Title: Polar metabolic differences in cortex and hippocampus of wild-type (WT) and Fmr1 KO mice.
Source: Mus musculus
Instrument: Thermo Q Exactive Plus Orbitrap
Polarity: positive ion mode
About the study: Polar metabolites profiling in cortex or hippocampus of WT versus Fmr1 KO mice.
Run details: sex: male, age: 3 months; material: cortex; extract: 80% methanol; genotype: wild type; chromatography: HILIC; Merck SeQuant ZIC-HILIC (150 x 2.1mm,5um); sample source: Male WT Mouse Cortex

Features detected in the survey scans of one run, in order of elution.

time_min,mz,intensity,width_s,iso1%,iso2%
1.41,623.503,1.1e5,9,-,-
1.41,385.273,9.8e4,32,-,-
1.41,605.550,8.6e4,7,-,-
1.41,92.947,7.6e4,12,-,-
1.41,445.120,7.6e4,9,-,-
1.41,810.524,7.4e4,7,-,-
1.41,603.534,7.3e4,13,-,-
1.41,149.045,6.9e4,7,-,-
1.44,663.453,5.4e5,10,42,14
1.44,774.543,4.3e5,14,51,-
1.44,502.316,3.9e5,10,36,-
1.44,145.985,3.1e5,10,-,-
1.44,740.521,3.1e5,14,44,19
1.44,840.577,3.0e5,12,57,21
1.44,371.101,2.8e5,9,27,-
1.44,854.569,2.1e5,7,-,-
1.44,81.617,2.1e5,7,-,-
1.44,223.064,2.0e5,10,-,-
1.44,90.066,2.0e5,6,-,-
1.44,219.174,1.4e5,12,-,-
1.44,780.552,1.3e5,10,78,-
1.44,628.194,1.3e5,9,-,-
1.44,804.553,1.3e5,9,-,-
1.44,81.394,1.3e5,7,-,-
1.44,88.061,1.2e5,17,-,-
1.44,89.842,1.1e5,12,-,-
1.44,548.335,1.0e5,14,-,-
1.44,501.284,9.5e4,9,-,-
1.44,554.176,8.9e4,9,-,-
1.44,281.051,8.0e4,6,-,-
1.44,499.269,7.9e4,13,-,-
1.44,776.231,7.9e4,10,-,-
1.44,83.169,7.9e4,13,-,-
1.44,355.070,7.4e4,12,-,-
1.44,84.946,6.7e4,12,-,-
1.44,662.571,5.1e4,14,-,-
1.44,562.351,4.1e4,9,-,-
1.44,85.506,4.0e4,12,-,-
1.46,724.527,4.9e5,20,49,24
1.46,86.952,3.7e5,10,-,-
1.46,84.507,3.4e5,6,-,-
1.46,796.585,3.1e5,24,46,-
1.46,338.341,2.5e5,23,25,-
1.46,89.618,2.4e5,9,-,-
1.46,353.196,2.1e5,10,-,-
1.46,87.063,1.8e5,12,-,-
1.46,297.082,1.3e5,9,-,-
1.46,680.480,1.3e5,10,50,-
1.46,830.568,1.2e5,9,-,-
1.46,89.730,1.2e5,9,-,-
1.46,85.394,1.1e5,12,-,-
1.46,530.347,1.0e5,10,-,-
1.46,702.213,9.9e4,13,72,-
1.46,756.552,9.5e4,13,-,-
1.46,719.541,9.5e4,27,-,-
1.46,341.305,9.3e4,32,-,-
1.46,92.733,8.3e4,10,-,-
1.46,84.285,8.2e4,12,-,-
1.46,89.617,7.3e4,9,-,-
1.46,610.184,7.3e4,17,-,-
1.46,650.439,6.4e4,9,-,-
1.46,860.615,6.1e4,7,-,-
1.46,86.284,5.6e4,12,-,-
1.46,89.954,5.3e4,10,-,-
1.46,809.516,4.3e4,7,-,-
1.48,746.569,3.2e5,23,-,-
1.48,90.066,2.4e5,10,-,-
1.48,720.553,2.1e5,22,47,-
1.48,745.556,1.3e5,24,-,-
1.48,87.399,1.1e5,9,-,-
1.48,84.731,9.4e4,9,-,-
1.48,798.539,9.3e4,19,-,-
1.48,78.504,8.3e4,10,-,-
1.48,772.584,7.8e4,13,-,-
1.48,81.506,6.6e4,12,-,-
1.48,81.065,5.0e4,6,-,-
1.51,81.730,4.6e5,17,-,-
1.51,703.575,3.8e5,14,46,-
1.51,84.508,3.6e5,17,-,-
1.51,699.246,3.2e5,10,30,-
1.51,838.631,2.2e5,17,49,-
1.51,81.289,1.9e5,9,-,-
1.51,814.631,1.7e5,27,48,-
1.51,774.600,1.7e5,22,48,-
1.51,339.289,1.3e5,30,-,-
1.51,940.497,1.3e5,7,71,-
1.51,190.144,9.4e4,20,-,-
1.51,772.526,9.1e4,19,-,-
1.51,81.841,9.0e4,20,-,-
1.51,768.586,7.4e4,10,-,-
1.51,84.844,6.0e4,6,-,-
1.51,183.641,5.7e4,10,-,-
1.53,753.562,3.3e5,22,44,-
1.53,125.000,2.0e5,20,-,-
1.53,720.589,1.6e5,35,46,-
1.53,748.583,1.5e5,29,57,-
1.53,718.574,1.3e5,23,50,-
1.53,772.627,7.7e4,13,-,-
1.53,186.850,4.8e4,7,-,-
1.56,746.605,4.0e5,27,47,-
1.56,773.944,2.5e5,13,73,-
1.56,718.538,2.2e5,27,-,-
1.56,87.623,1.6e5,12,-,-
1.56,81.401,9.0e4,22,-,-
1.56,87.735,8.4e4,20,-,-
1.56,923.988,5.5e4,11,-,-
1.56,798.594,4.7e4,9,-,-
1.58,702.543,3.2e5,24,41,19
1.58,744.553,2.4e5,24,-,-
1.58,782.645,2.2e5,30,71,-
1.58,393.286,2.1e5,26,23,-
1.58,728.559,2.0e5,23,-,-
1.58,784.664,1.4e5,24,49,-
1.58,813.683,1.3e5,10,-,-
1.58,84.733,1.2e5,32,-,-
1.58,779.575,1.0e5,23,-,-
1.58,794.684,7.3e4,23,-,-
1.58,84.844,6.1e4,16,-,-
1.60,728.603,5.8e5,14,-,-
1.60,810.680,5.4e5,27,58,-
1.60,800.660,3.0e5,26,55,-
1.60,780.589,2.2e5,26,64,-
1.60,747.572,1.2e5,33,-,-
1.60,564.535,1.0e5,20,-,-
1.60,756.634,5.8e4,13,-,-
1.60,592.324,5.5e4,11,-,-
1.63,710.593,3.1e5,17,46,-
1.63,144.066,2.2e5,16,-,-
1.63,73.137,1.9e5,7,-,-
1.63,376.259,1.7e5,27,-,-
1.63,369.351,1.3e5,19,-,-
1.63,214.071,9.9e4,17,-,-
1.63,250.051,8.4e4,7,-,-
1.63,232.082,8.2e4,10,-,-
1.63,385.306,6.3e4,9,-,-
1.63,873.648,6.1e4,9,-,-
1.63,215.055,5.9e4,9,-,-
1.63,168.066,5.8e4,14,-,-
1.65,454.155,4.7e5,14,18,-
1.65,204.087,3.3e5,20,-,-
1.65,918.484,2.3e5,11,82,-
1.65,186.076,2.3e5,22,-,-
1.65,910.487,1.8e5,13,100,-
1.65,284.295,1.6e5,23,-,-
1.65,860.313,1.6e5,10,46,-
1.65,730.572,1.5e5,26,-,-
1.65,73.025,1.4e5,10,-,-
1.65,891.659,1.0e5,23,-,-
1.65,196.061,9.8e4,16,-,-
1.65,826.676,9.7e4,22,61,-
1.65,179.034,9.3e4,19,-,-
1.65,648.629,6.0e4,17,-,-
1.65,276.096,5.8e4,14,-,-
1.65,274.086,5.8e4,6,-,-
1.65,480.309,5.5e4,10,-,-
1.68,828.692,3.2e5,23,46,21
1.68,933.508,2.4e5,23,96,-
1.68,283.263,2.0e5,11,-,-
1.68,928.005,1.6e5,10,68,-
1.68,546.525,1.3e5,20,-,-
1.68,601.335,1.2e5,32,-,-
1.68,263.200,1.2e5,13,-,-
1.68,102.165,1.1e5,14,-,-
1.68,526.293,1.1e5,29,-,-
1.68,271.226,9.5e4,11,-,-
1.68,102.221,9.1e4,16,-,-
1.68,936.518,8.8e4,9,-,-
1.68,265.253,8.5e4,11,-,-
1.68,167.034,8.5e4,11,-,-
1.68,756.588,8.2e4,22,-,-
1.68,524.299,7.6e4,23,-,-
1.68,281.247,7.5e4,13,-,-
1.68,150.055,6.4e4,11,-,-
1.68,299.258,6.4e4,9,-,-
1.68,930.984,5.1e4,7,-,-
1.68,581.308,5.1e4,9,-,-
1.68,102.277,4.8e4,11,-,-
1.70,253.216,1.0e5,22,-,-
1.70,990.340,1.0e5,7,-,-
1.70,297.242,9.0e4,27,-,-
1.70,110.060,5.0e4,6,-,-
1.72,361.273,2.4e5,26,-,-
1.72,570.282,2.0e5,22,-,-
1.72,759.637,1.5e5,29,-,-
1.72,267.195,9.9e4,17,-,-
1.75,159.065,2.4e5,14,-,-
1.75,236.113,2.4e5,13,-,-
1.75,583.324,2.0e5,33,35,-
1.75,526.314,1.4e5,23,-,-
1.75,603.293,1.1e5,24,-,-
1.75,233.190,1.1e5,33,-,-
1.75,279.232,8.4e4,14,-,-
1.75,177.055,6.9e4,16,-,-
1.77,317.211,3.0e5,14,-,-
1.77,292.202,2.8e5,17,-,-
1.77,147.080,1.2e5,26,-,-
1.77,233.154,9.6e4,20,-,-
1.77,426.358,8.7e4,24,-,-
1.77,295.227,8.5e4,17,-,-
1.77,251.201,7.8e4,20,-,-
1.77,335.185,7.6e4,17,-,-
1.77,502.292,7.0e4,14,-,-
1.77,249.185,5.7e4,9,-,-
1.80,370.259,5.4e5,12,20,-
1.80,211.133,2.3e5,16,-,-
1.80,274.165,1.7e5,13,-,-
1.80,205.159,1.5e5,22,-,-
1.80,271.154,1.3e5,19,-,-
1.80,520.340,1.2e5,24,-,-
1.80,555.293,1.2e5,20,-,-
1.80,816.646,1.2e5,36,-,-
1.80,621.303,1.1e5,23,-,-
1.80,83.086,9.2e4,46,-,-
1.80,288.181,7.9e4,9,-,-
1.80,163.075,7.7e4,30,-,-
1.80,438.298,6.9e4,10,-,-
1.80,257.138,6.2e4,9,-,-
1.82,272.186,4.1e5,10,-,-
1.82,335.221,3.8e5,14,24,-
1.82,167.070,3.3e5,17,-,-
1.82,177.127,3.2e5,17,-,-
1.82,127.016,3.1e5,19,-,-
1.82,175.112,2.4e5,16,-,-
1.82,243.186,2.2e5,10,-,-
1.82,237.148,2.2e5,16,-,-
1.82,320.207,2.1e5,14,-,-
1.82,125.096,2.1e5,19,-,-
1.82,193.122,2.0e5,20,-,-
1.82,127.076,2.0e5,19,-,-
1.82,400.342,1.9e5,22,-,-
1.82,225.149,1.9e5,17,-,-
1.82,482.324,1.9e5,30,-,-
1.82,494.324,1.4e5,20,-,-
1.82,217.107,1.3e5,14,-,-
1.82,244.227,1.3e5,19,-,-
1.82,299.200,1.3e5,13,-,-
1.82,203.143,1.3e5,20,-,-
1.82,209.117,1.2e5,22,-,-
1.82,239.164,1.1e5,14,-,-
1.82,528.514,1.1e5,13,-,-
1.82,221.117,1.1e5,37,-,-
1.82,221.154,1.1e5,14,-,-
1.82,197.154,1.1e5,12,-,-
1.82,185.117,1.0e5,19,-,-
1.82,149.133,1.0e5,19,-,-
1.82,266.139,9.9e4,24,-,-
1.82,121.065,9.8e4,22,-,-
1.82,161.133,9.8e4,20,-,-
1.82,269.138,9.4e4,16,-,-
1.82,167.143,8.0e4,12,-,-
1.82,416.374,7.6e4,13,-,-
1.82,253.180,7.6e4,10,-,-
1.82,140.011,7.2e4,13,-,-
1.82,571.286,7.2e4,20,-,-
1.82,235.169,7.1e4,12,-,-
1.82,301.165,7.0e4,6,-,-
1.82,787.668,6.0e4,16,-,-
1.84,195.102,5.8e5,17,12,-
1.84,113.060,3.9e5,17,-,-
1.84,251.128,3.2e5,12,-,-
1.84,235.133,3.2e5,16,-,-
1.84,111.092,3.0e5,12,-,-
1.84,200.201,2.6e5,22,-,-
1.84,74.072,2.6e5,13,-,-
1.84,123.117,2.3e5,16,-,-
1.84,525.375,2.0e5,33,-,-
1.84,99.081,1.9e5,17,-,-
1.84,107.086,1.8e5,20,-,-
1.84,167.107,1.7e5,23,-,-
1.84,85.077,1.7e5,12,-,-
1.84,151.112,1.7e5,17,-,-
1.84,99.092,1.7e5,16,-,-
1.84,370.295,1.6e5,17,-,-
1.84,435.167,1.6e5,17,-,-
1.84,278.038,1.6e5,20,-,-
1.84,205.122,1.5e5,13,-,-
1.84,544.340,1.5e5,30,-,-
1.84,219.138,1.5e5,19,-,-
1.84,217.122,1.4e5,14,-,-
1.84,454.292,1.4e5,26,-,-
1.84,251.185,1.3e5,10,-,-
1.84,179.143,1.3e5,17,-,-
1.84,151.148,1.2e5,14,-,-
1.84,95.050,1.2e5,27,-,-
1.84,85.065,1.1e5,16,-,-
1.84,342.248,1.0e5,7,-,-
1.84,169.122,1.0e5,16,-,-
1.84,165.127,1.0e5,16,-,-
1.84,241.144,1.0e5,19,-,-
1.84,334.186,9.5e4,12,-,-
1.84,260.149,9.1e4,13,-,-
1.84,112.087,9.1e4,20,-,-
1.84,272.258,8.5e4,19,-,-
1.84,398.326,8.4e4,17,-,-
1.84,318.191,8.4e4,13,-,-
1.84,280.097,8.3e4,20,-,-
1.84,923.486,8.1e4,22,-,-
1.84,113.096,7.7e4,17,-,-
1.84,253.143,7.6e4,19,-,-
1.84,251.164,7.6e4,17,-,-
1.84,814.683,7.6e4,32,-,-
1.84,193.159,7.3e4,10,-,-
1.84,282.279,7.1e4,42,-,-
1.84,137.133,7.1e4,10,-,-
1.84,159.117,6.2e4,17,-,-
1.87,111.081,4.3e5,19,-,-
1.87,179.107,4.3e5,16,-,-
1.87,233.117,4.2e5,10,-,-
1.87,109.102,4.1e5,17,-,-
1.87,201.127,3.7e5,16,-,-
1.87,195.138,3.7e5,16,-,-
1.87,118.065,3.1e5,23,-,-
1.87,139.075,2.6e5,19,-,-
1.87,153.091,2.4e5,17,-,-
1.87,372.310,2.0e5,17,32,-
1.87,149.096,2.0e5,23,-,-
1.87,408.162,1.8e5,12,-,-
1.87,171.102,1.5e5,17,-,-
1.87,191.107,1.3e5,14,-,-
1.87,149.060,1.3e5,16,-,-
1.87,468.308,1.3e5,19,-,-
1.87,111.044,1.3e5,35,-,-
1.87,105.070,1.3e5,25,-,-
1.87,520.314,1.2e5,14,-,-
1.87,223.169,1.1e5,17,-,-
1.87,267.159,9.3e4,17,-,-
1.87,129.091,9.0e4,17,-,-
1.87,228.196,8.4e4,17,-,-
1.87,189.128,8.2e4,13,-,-
1.87,269.175,7.6e4,16,-,-
1.89,121.101,4.1e5,17,-,-
1.89,99.044,3.3e5,17,-,-
1.89,181.122,2.8e5,14,-,-
1.89,155.107,2.6e5,16,-,-
1.89,109.065,2.3e5,19,-,-
1.89,131.070,2.3e5,14,-,-
1.89,125.060,2.1e5,22,-,-
1.89,281.196,1.9e5,12,-,-
1.89,336.201,1.8e5,14,-,-
1.89,133.101,1.8e5,20,-,-
1.89,172.170,1.5e5,16,-,-
1.89,311.206,1.4e5,10,-,-
1.89,207.138,1.4e5,20,-,-
1.89,81.070,1.3e5,25,-,-
1.89,223.133,1.3e5,17,-,-
1.89,262.165,1.3e5,14,-,-
1.89,316.265,1.2e5,12,-,-
1.89,292.175,1.2e5,13,-,-
1.89,158.083,9.9e4,12,-,-
1.89,231.105,9.3e4,7,-,-
1.89,239.128,8.8e4,17,-,-
1.89,192.138,8.2e4,12,-,-
1.89,758.604,7.7e4,26,-,-
1.89,306.191,7.1e4,12,-,-
1.89,207.123,6.8e4,19,-,-
1.89,225.112,6.4e4,16,-,-
1.89,178.036,6.3e4,9,-,-
1.92,115.076,4.8e5,14,-,-
1.92,169.086,4.3e5,13,-,-
1.92,101.060,3.8e5,19,-,-
1.92,288.253,2.7e5,19,-,-
1.92,165.091,2.5e5,19,-,-
1.92,156.042,2.3e5,9,-,-
1.92,237.170,1.5e5,12,-,-
1.92,246.170,1.5e5,14,-,-
1.92,328.233,1.4e5,12,-,-
1.92,324.202,1.3e5,14,-,-
1.92,209.154,1.3e5,19,-,-
1.92,197.117,1.2e5,22,-,-
1.92,157.086,1.1e5,20,-,-
1.92,102.128,7.5e4,13,-,-
1.92,89.071,6.9e4,7,-,-
1.92,182.190,6.9e4,19,-,-
1.92,181.086,6.2e4,19,-,-
1.94,344.279,4.2e5,13,23,-
1.94,95.086,4.0e5,20,-,-
1.94,137.096,3.1e5,16,-,-
1.94,141.091,3.1e5,17,-,-
1.94,227.128,2.4e5,17,-,-
1.94,139.112,2.2e5,19,-,-
1.94,274.274,1.9e5,29,-,-
1.94,278.160,1.6e5,10,-,-
1.94,352.233,1.4e5,9,-,-
1.94,215.128,1.2e5,16,-,-
1.94,198.185,1.2e5,13,-,-
1.94,301.216,1.1e5,12,-,-
1.94,93.070,1.1e5,29,-,-
1.94,337.237,1.0e5,10,-,-
1.94,229.143,1.0e5,16,-,-
1.94,289.164,1.0e5,9,-,-
1.94,304.248,9.9e4,10,-,-
1.94,245.138,9.1e4,14,-,-
1.94,213.149,8.6e4,17,-,-
1.94,394.243,8.1e4,10,-,-
1.94,284.207,8.0e4,6,-,-
1.94,290.262,7.3e4,10,-,-
1.94,163.148,6.1e4,19,-,-
1.97,119.086,5.1e5,61,-,-
1.97,205.053,4.5e5,12,-,-
1.97,267.180,4.3e5,9,-,-
